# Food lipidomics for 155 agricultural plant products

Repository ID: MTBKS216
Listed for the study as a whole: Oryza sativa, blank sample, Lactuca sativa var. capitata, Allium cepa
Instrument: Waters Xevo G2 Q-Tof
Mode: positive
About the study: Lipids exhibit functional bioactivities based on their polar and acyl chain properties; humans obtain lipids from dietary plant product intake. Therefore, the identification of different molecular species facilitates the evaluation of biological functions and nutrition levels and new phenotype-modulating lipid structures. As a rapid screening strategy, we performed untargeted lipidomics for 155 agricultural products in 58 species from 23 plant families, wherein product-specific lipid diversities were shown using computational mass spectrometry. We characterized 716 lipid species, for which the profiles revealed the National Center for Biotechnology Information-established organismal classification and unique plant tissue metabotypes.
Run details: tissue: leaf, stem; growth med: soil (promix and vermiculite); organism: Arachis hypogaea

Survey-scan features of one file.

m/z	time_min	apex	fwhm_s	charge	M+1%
279.158	10.04	4.5e2	2	-	-
391.283	10.04	1.8e3	22	1	29
188.958	10.04	5.3e2	1	-	-
199.168	10.04	5.1e2	1	-	-
427.376	10.04	5.1e2	2	-	-
871.561	10.05	8.8e2	6	-	-
1038.934	10.05	4.4e2	3	-	-
920.861	10.05	4.2e2	5	-	-
183.150	10.05	4.2e2	2	-	-
169.130	10.05	1.2e3	1	-	-
1000.922	10.05	5.7e2	2	-	-
937.680	10.05	3.6e2	2	-	-
780.554	10.05	3.2e2	4	-	-
690.511	10.06	9.1e2	5	-	-
125.107	10.06	5.3e2	2	-	-
251.183	10.06	4.5e2	2	-	-
887.835	10.06	3.8e2	8	-	-
999.700	10.06	8.0e2	1	-	-
125.111	10.06	4.6e2	3	-	-
151.125	10.06	4.1e2	2	-	-
1037.887	10.06	3.8e2	3	-	-
987.922	10.06	6.4e2	1	-	-
998.888	10.06	5.2e2	3	-	-
893.551	10.06	4.1e2	3	-	-
1147.856	10.06	3.9e2	2	-	-
409.384	10.07	1.8e3	9	-	-
952.874	10.07	6.1e2	3	-	-
960.871	10.07	5.7e2	4	-	-
536.447	10.07	4.0e2	4	-	-
989.831	10.07	3.9e2	3	-	-
279.164	10.07	3.3e2	2	-	-
912.832	10.07	9.0e2	2	-	-
1028.923	10.07	4.1e2	3	-	-
873.570	10.07	3.9e2	2	-	-
987.883	10.07	3.7e2	1	-	-
938.865	10.07	3.5e2	5	-	-
986.908	10.08	1.6e3	1	-	-
744.744	10.08	8.7e2	2	-	-
114.093	10.08	7.7e2	2	-	-
575.499	10.08	3.5e2	3	-	-
1025.926	10.08	1.2e3	6	-	-
871.572	10.08	1.1e3	4	-	-
999.907	10.08	8.6e2	6	-	-
155.117	10.08	6.4e2	5	-	-
1012.928	10.08	4.8e2	1	-	-
953.884	10.08	3.7e2	3	-	-
711.688	10.08	3.4e2	2	-	-
1026.930	10.09	1.2e3	4	1	64
977.884	10.09	7.9e2	3	-	-
745.759	10.09	7.2e2	4	-	-
1055.931	10.09	5.6e2	2	-	-
1001.704	10.09	4.9e2	3	-	-
921.876	10.09	3.7e2	3	-	-
987.910	10.09	5.2e2	1	-	-
989.855	10.09	3.9e2	2	1	78
1149.868	10.09	3.7e2	4	-	-
952.864	10.10	5.3e2	5	-	-
171.149	10.10	5.3e2	9	-	-
1062.022	10.10	4.1e2	2	-	-
808.747	10.10	3.4e2	2	-	-
427.379	10.10	7.5e2	5	-	-
913.860	10.10	4.5e2	2	-	-
415.430	10.10	5.4e2	3	-	-
990.828	10.10	4.1e2	3	-	-
759.577	10.10	3.6e2	3	-	-
169.134	10.11	9.8e2	5	-	-
716.513	10.11	4.8e2	2	-	-
429.375	10.11	3.4e2	4	-	-
391.285	10.11	1.5e3	14	-	-
744.755	10.11	1.3e3	4	-	-
147.928	10.11	9.0e2	2	-	-
1001.944	10.11	7.7e2	2	-	-
872.568	10.11	4.3e2	8	-	-
183.147	10.11	4.3e2	3	-	-
951.883	10.11	3.4e2	3	-	-
782.568	10.11	3.3e2	2	-	-
1025.909	10.12	1.0e3	6	-	-
1059.992	10.12	7.7e2	3	-	-
392.297	10.12	5.2e2	4	-	-
894.538	10.12	3.5e2	11	-	-
756.561	10.12	3.9e2	2	-	-
951.844	10.12	3.3e2	2	-	-
890.844	10.13	1.2e3	4	-	-
988.911	10.13	5.6e2	6	-	-
1100.978	10.13	3.4e2	3	-	-
1060.013	10.13	6.3e2	3	1	40
893.529	10.13	4.0e2	6	-	-
298.276	10.13	3.2e2	5	-	-
884.846	10.14	1.3e3	5	-	-
893.546	10.14	5.4e2	7	-	-
885.834	10.14	5.1e2	2	-	-
279.159	10.14	5.0e2	8	-	-
301.205	10.14	4.5e2	3	-	-
102.087	10.14	4.2e2	3	-	-
188.958	10.14	9.1e2	5	-	-
301.219	10.14	6.4e2	3	-	-
853.786	10.14	3.4e2	3	-	-
251.184	10.14	3.4e2	4	-	-
876.850	10.17	4.3e2	5	-	-
939.690	10.17	3.2e2	5	-	-
